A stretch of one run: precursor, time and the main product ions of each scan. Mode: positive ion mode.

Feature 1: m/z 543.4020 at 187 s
141.1026 ... 129
157.1321 ... 191
181.0470 ... 256
185.1249 ... 356
227.1750 ... 146
228.1340 ... 411
246.1437 ... 728
297.1369 ... 181
298.2129 ... 411
342.2002 ... 246
359.2285 ... 1000
360.2403 ... 295
384.2585 ... 126
412.2531 ... 440
413.2384 ... 210
414.2316 ... 149
498.3336 ... 159
498.4933 ... 142
498.9920 ... 194
526.3233 ... 350
541.2359 ... 136
541.2911 ... 243

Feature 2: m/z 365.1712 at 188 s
94.0737 ... 228
109.0250 ... 202
111.0690 ... 219
124.0796 ... 246
133.0875 ... 1000
138.0605 ... 254
146.0868 ... 202
155.0670 ... 254
163.0710 ... 202
165.0651 ... 228
177.0517 ... 246
184.0674 ... 219
196.1002 ... 210
227.1281 ... 202
253.0706 ... 202
259.0713 ... 202
267.1729 ... 210
327.0783 ... 228
327.2401 ... 202
328.2300 ... 325
363.1345 ... 237
363.1724 ... 289

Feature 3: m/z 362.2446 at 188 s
105.0324 ... 1000
133.0854 ... 983
134.0863 ... 170
139.0388 ... 159
155.1004 ... 346
163.0749 ... 747
164.0778 ... 264
177.1097 ... 423
190.1184 ... 264
199.1225 ... 494
221.1391 ... 253
230.1358 ... 198
243.1533 ... 379
265.1659 ... 264
308.2197 ... 385
324.2132 ... 324
325.1680 ... 192
325.1931 ... 181
326.2353 ... 390
327.0999 ... 181
343.1498 ... 401
351.1985 ... 220

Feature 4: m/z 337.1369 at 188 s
99.0438 ... 316
120.0805 ... 487
125.0597 ... 579
137.0904 ... 303
151.0647 ... 290
159.0639 ... 290
170.0530 ... 329
179.0707 ... 276
181.0798 ... 303
185.0235 ... 276
192.0994 ... 316
201.0961 ... 303
207.1067 ... 303
208.0090 ... 290
227.1263 ... 316
243.1182 ... 369
244.0616 ... 527
286.1670 ... 342
303.3148 ... 290
323.1204 ... 329
335.1830 ... 1000
335.2192 ... 711

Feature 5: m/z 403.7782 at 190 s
133.0860 ... 108
166.0900 ... 34
177.1123 ... 115
188.1038 ... 49
199.1261 ... 42
210.1160 ... 56
221.1373 ... 68
232.1278 ... 74
254.1423 ... 124
276.1557 ... 43
384.2360 ... 237
384.7362 ... 167
385.2371 ... 41
392.7484 ... 315
393.2495 ... 212
393.7523 ... 107
395.2256 ... 1000
395.7265 ... 350
396.2299 ... 103
401.2588 ... 84
401.7612 ... 41
402.2686 ... 38

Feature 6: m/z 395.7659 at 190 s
133.0848 ... 598
155.0996 ... 182
166.0888 ... 355
177.1124 ... 406
185.1112 ... 148
188.1023 ... 340
199.1246 ... 180
210.1146 ... 303
221.1371 ... 266
232.1301 ... 150
235.0921 ... 185
254.1398 ... 352
265.1604 ... 194
276.1534 ... 254
298.1679 ... 153
309.1912 ... 140
384.2328 ... 630
384.7354 ... 1000
385.2342 ... 217
392.7508 ... 158
393.2465 ... 138
393.7554 ... 158

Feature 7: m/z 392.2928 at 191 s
120.0806 ... 679
133.0869 ... 274
148.0714 ... 90
188.1032 ... 104
199.1230 ... 157
199.1822 ... 104
210.1179 ... 151
221.1404 ... 221
227.1767 ... 237
233.1160 ... 221
233.1640 ... 482
243.1503 ... 207
261.1594 ... 1000
262.1626 ... 224
265.1635 ... 197
279.1709 ... 381
339.7302 ... 97
372.3124 ... 94
374.2472 ... 117
384.2329 ... 418
384.7333 ... 354
385.7433 ... 124

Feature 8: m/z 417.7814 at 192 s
133.0858 ... 1000
144.0762 ... 187
166.0890 ... 270
177.1118 ... 696
188.1027 ... 457
199.1242 ... 219
210.1154 ... 375
221.1367 ... 422
232.1281 ... 614
233.0789 ... 682
234.0812 ... 165
243.1519 ... 266
254.1412 ... 461
265.1613 ... 223
276.1557 ... 239
395.2243 ... 121
406.2479 ... 823
406.7489 ... 805
407.2500 ... 459
414.7613 ... 684
415.2626 ... 653
415.7617 ... 429

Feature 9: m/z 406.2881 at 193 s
102.0658 ... 232
111.0710 ... 81
124.0812 ... 112
131.0693 ... 108
133.0855 ... 685
134.0879 ... 66
146.0932 ... 118
155.0979 ... 329
175.0969 ... 68
177.1112 ... 1000
178.1149 ... 92
199.1251 ... 686
221.1372 ... 878
243.1525 ... 496
265.1645 ... 361
266.1703 ... 106
267.0848 ... 71
287.1778 ... 186
309.1891 ... 144
362.2241 ... 108
370.2701 ... 68
371.2253 ... 81

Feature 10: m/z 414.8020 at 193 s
133.0870 ... 240
134.0868 ... 32
166.0890 ... 43
167.0708 ... 40
177.1117 ... 108
188.1002 ... 32
199.1248 ... 53
205.1309 ... 50
210.1148 ... 52
221.1370 ... 125
232.1304 ... 78
233.0782 ... 1000
234.0814 ... 200
243.1512 ... 158
254.1423 ... 30
265.1620 ... 55
276.1520 ... 30
287.1768 ... 46
307.1044 ... 38
384.2338 ... 44
406.2464 ... 319
406.7475 ... 236

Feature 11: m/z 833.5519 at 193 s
145.0241 ... 280
168.9966 ... 250
177.1230 ... 470
245.1592 ... 270
267.0915 ... 250
343.0547 ... 250
346.0146 ... 250
392.1435 ... 280
491.1435 ... 260
697.1893 ... 260
757.4429 ... 310
759.0089 ... 300
772.3065 ... 260
781.3840 ... 260
812.4929 ... 520
813.4907 ... 1000
825.9835 ... 260
829.1694 ... 300
829.5193 ... 930
830.5174 ... 730
831.5241 ... 520
832.0232 ... 260

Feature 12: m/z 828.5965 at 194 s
123.0805 ... 166
133.0844 ... 221
153.0974 ... 134
177.1120 ... 184
213.1185 ... 120
311.1140 ... 124
319.1616 ... 120
353.2165 ... 175
397.2442 ... 152
428.2572 ... 120
510.1798 ... 124
543.3290 ... 124
651.1048 ... 129
671.7324 ... 124
682.1304 ... 129
683.8192 ... 129
753.0933 ... 134
811.4903 ... 1000
812.4940 ... 295
813.4958 ... 194
825.0808 ... 124
825.9591 ... 230

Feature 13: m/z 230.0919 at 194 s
105.0322 ... 209
106.0378 ... 111
116.9988 ... 40
123.1180 ... 39
132.9112 ... 44
142.0773 ... 40
149.0596 ... 1000
150.0641 ... 189
155.0372 ... 39
173.1236 ... 40
195.1407 ... 40
197.0106 ... 72
203.0860 ... 47
207.0465 ... 42
209.0742 ... 47
211.0954 ... 354
211.1311 ... 42
212.1005 ... 91
213.1517 ... 42
215.0161 ... 56
228.0922 ... 40
228.1552 ... 86

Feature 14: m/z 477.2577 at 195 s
145.0169 ... 114
178.0770 ... 101
191.0882 ... 105
194.0756 ... 90
195.0777 ... 92
211.0717 ... 147
219.0817 ... 169
223.0759 ... 174
239.1221 ... 99
251.0781 ... 99
261.1280 ... 116
277.0999 ... 105
279.1360 ... 644
280.1392 ... 141
297.1472 ... 978
298.1557 ... 259
363.1530 ... 92
447.2326 ... 1000
447.7367 ... 475
448.2350 ... 200
448.7367 ... 112
458.2233 ... 415

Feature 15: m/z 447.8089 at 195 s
133.0854 ... 133
177.1118 ... 107
210.1151 ... 48
221.1379 ... 66
232.1278 ... 53
233.0727 ... 38
243.1524 ... 36
254.1423 ... 64
276.1536 ... 63
298.1696 ... 29
428.2619 ... 164
428.7603 ... 78
429.2669 ... 39
436.7737 ... 451
437.2749 ... 402
437.7758 ... 109
439.2521 ... 1000
439.7528 ... 352
440.2532 ... 104
445.2870 ... 188
445.7900 ... 142
446.2889 ... 85

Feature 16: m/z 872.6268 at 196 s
94.0621 ... 66
121.0595 ... 71
133.0855 ... 179
173.1262 ... 119
177.1116 ... 129
193.1018 ... 66
211.1840 ... 68
265.1729 ... 93
289.1074 ... 66
309.1950 ... 83
311.1982 ... 71
347.1844 ... 76
353.2134 ... 76
524.0651 ... 68
528.5170 ... 73
530.3242 ... 91
601.5966 ... 71
712.2695 ... 68
767.4739 ... 76
855.5157 ... 1000
856.5200 ... 283
870.9638 ... 73

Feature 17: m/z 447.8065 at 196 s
120.0781 ... 79
131.0701 ... 88
133.0847 ... 192
177.1128 ... 118
210.1139 ... 204
232.1291 ... 110
233.0744 ... 290
240.1047 ... 108
254.1433 ... 89
276.1538 ... 93
298.1701 ... 86
428.2569 ... 160
428.7622 ... 120
429.2530 ... 93
436.7734 ... 287
437.2750 ... 342
437.7728 ... 140
439.2520 ... 1000
439.7546 ... 551
440.2543 ... 180
445.2838 ... 265
445.7898 ... 191

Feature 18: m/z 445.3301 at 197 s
133.0859 ... 211
177.1120 ... 130
221.1355 ... 123
232.1291 ... 107
233.0761 ... 289
240.1109 ... 168
243.1553 ... 114
254.1360 ... 201
265.1630 ... 100
283.0831 ... 135
298.1701 ... 123
301.1000 ... 104
428.2595 ... 429
428.7593 ... 140
436.7732 ... 1000
437.2777 ... 531
437.7748 ... 168
438.2836 ... 90
439.2510 ... 891
439.7537 ... 351
440.2522 ... 223
443.7579 ... 88

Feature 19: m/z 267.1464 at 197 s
99.0398 ... 429
105.0304 ... 411
125.1094 ... 393
133.0963 ... 447
135.1140 ... 393
145.0983 ... 482
159.1039 ... 447
161.1318 ... 393
162.0948 ... 482
163.1115 ... 411
170.0633 ... 482
177.0912 ... 393
181.1253 ... 393
191.0708 ... 447
197.9953 ... 393
203.1086 ... 411
223.0544 ... 411
243.0437 ... 393
245.0471 ... 661
247.1026 ... 393
249.1442 ... 518
265.1405 ... 1000

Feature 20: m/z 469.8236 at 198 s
133.0861 ... 275
177.1117 ... 107
210.1160 ... 46
221.1386 ... 79
232.1292 ... 82
254.1405 ... 90
265.1638 ... 48
276.1562 ... 60
277.0988 ... 36
450.2757 ... 167
450.7765 ... 95
458.7879 ... 607
459.2893 ... 410
459.7886 ... 147
460.2912 ... 34
461.2643 ... 1000
461.7665 ... 360
462.2679 ... 150
462.7658 ... 67
467.3008 ... 348
467.8007 ... 313
468.3038 ... 126

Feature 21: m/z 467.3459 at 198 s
102.0678 ... 55
131.0698 ... 32
133.0861 ... 183
134.0892 ... 33
177.1107 ... 134
188.1001 ... 57
221.1379 ... 49
232.1302 ... 75
243.1516 ... 36
254.1420 ... 36
298.1669 ... 38
317.7065 ... 54
447.2319 ... 36
450.2742 ... 272
450.7755 ... 102
458.7867 ... 1000
459.2891 ... 569
459.7902 ... 170
460.2904 ... 40
461.2650 ... 708
461.7664 ... 325
462.2647 ... 54

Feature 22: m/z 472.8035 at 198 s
133.0847 ... 189
134.0901 ... 48
144.0765 ... 64
166.0886 ... 82
177.1128 ... 42
188.1027 ... 80
210.1162 ... 120
217.1079 ... 40
221.1387 ... 50
232.1306 ... 124
254.1404 ... 87
285.1559 ... 43
461.2659 ... 812
461.7025 ... 48
461.7662 ... 716
462.2664 ... 275
462.7703 ... 51
469.7766 ... 1000
470.2793 ... 703
470.7789 ... 401
471.1843 ... 55
471.2820 ... 114

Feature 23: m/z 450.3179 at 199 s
124.0783 ... 124
133.0855 ... 718
134.0912 ... 103
146.0925 ... 81
155.0970 ... 135
177.1124 ... 1000
199.1248 ... 357
219.1207 ... 69
221.1381 ... 765
222.1425 ... 89
233.0804 ... 64
243.1484 ... 566
265.1645 ... 376
266.1611 ... 143
287.1759 ... 71
309.1913 ... 127
331.2004 ... 65
397.2384 ... 76
406.7456 ... 93
415.2622 ... 68
428.2583 ... 68
428.7606 ... 143

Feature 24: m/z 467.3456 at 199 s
102.0679 ... 64
133.0856 ... 173
177.1101 ... 171
221.1386 ... 101
232.1288 ... 81
251.1636 ... 55
254.1445 ... 55
276.1541 ... 104
298.1692 ... 70
384.2342 ... 62
414.7628 ... 55
429.2565 ... 51
439.2587 ... 52
450.2754 ... 214
450.7766 ... 117
458.7856 ... 1000
459.2884 ... 622
459.7921 ... 185
460.2945 ... 93
461.2640 ... 823
461.7639 ... 279
465.2448 ... 73

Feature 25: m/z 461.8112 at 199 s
133.0856 ... 1000
144.0750 ... 280
155.0995 ... 554
166.0884 ... 309
177.1121 ... 829
188.1017 ... 320
199.1276 ... 280
210.1159 ... 411
232.1271 ... 406
243.1525 ... 263
254.1422 ... 463
276.1513 ... 503
295.6878 ... 303
298.1691 ... 400
318.2013 ... 314
363.1652 ... 257
397.2435 ... 337
450.2711 ... 914
450.7757 ... 600
458.7825 ... 840
459.2885 ... 640
459.7884 ... 589

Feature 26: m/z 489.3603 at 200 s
102.0673 ... 42
133.0861 ... 193
144.0772 ... 29
177.1118 ... 94
221.1367 ... 56
243.1490 ... 28
254.1405 ... 35
265.1638 ... 26
276.1543 ... 29
317.7008 ... 28
469.2448 ... 29
472.2869 ... 175
472.7888 ... 66
473.2882 ... 28
480.7999 ... 1000
481.3026 ... 507
481.8038 ... 163
482.3016 ... 55
482.8044 ... 24
483.2787 ... 495
483.7803 ... 284
484.2814 ... 51

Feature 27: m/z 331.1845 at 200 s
105.0344 ... 229
123.0430 ... 71
129.0723 ... 85
137.0635 ... 76
141.0695 ... 85
143.0625 ... 129
149.0592 ... 1000
150.0602 ... 165
152.0787 ... 115
153.0876 ... 74
175.0838 ... 91
177.1257 ... 74
184.0511 ... 94
189.0904 ... 76
209.0972 ... 112
213.1125 ... 112
220.0829 ... 79
227.0933 ... 76
275.1979 ... 109
277.1799 ... 353
285.1170 ... 97
287.1238 ... 153

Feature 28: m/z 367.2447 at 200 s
109.0291 ... 62
137.0527 ... 65
137.1043 ... 94
149.0237 ... 71
157.0515 ... 62
163.0735 ... 68
163.1116 ... 65
186.0906 ... 68
186.1422 ... 62
247.0807 ... 62
251.1231 ... 360
259.1576 ... 71
262.1559 ... 62
267.1241 ... 71
287.1971 ... 65
308.1577 ... 68
309.1663 ... 94
310.1676 ... 62
331.1487 ... 68
336.1991 ... 65
365.1347 ... 1000
365.1937 ... 221

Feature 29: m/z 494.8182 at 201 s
133.0846 ... 160
144.0743 ... 114
177.1103 ... 73
210.1151 ... 117
253.1274 ... 66
254.1376 ... 103
267.1535 ... 103
277.1640 ... 76
317.6821 ... 62
371.1622 ... 71
386.7367 ... 66
483.2776 ... 721
483.7783 ... 444
484.2841 ... 240
484.7828 ... 85
491.2593 ... 85
491.7891 ... 1000
492.2131 ... 78
492.2917 ... 842
492.7949 ... 597
493.2681 ... 247
493.2946 ... 162

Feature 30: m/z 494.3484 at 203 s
102.0688 ... 89
131.0676 ... 126
133.0860 ... 925
134.0878 ... 73
155.0982 ... 305
177.1116 ... 999
199.1252 ... 623
221.1373 ... 1000
222.1406 ... 116
239.1507 ... 78
243.1517 ... 588
265.1647 ... 778
287.1764 ... 285
309.1900 ... 224
327.1989 ... 120
331.2053 ... 80
353.2175 ... 109
371.2267 ... 81
450.2673 ... 98
472.2893 ... 121
472.7909 ... 71
485.2928 ... 80

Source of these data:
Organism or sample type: Homo sapiens
Mass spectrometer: maXis
Sample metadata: material: skin swab
Data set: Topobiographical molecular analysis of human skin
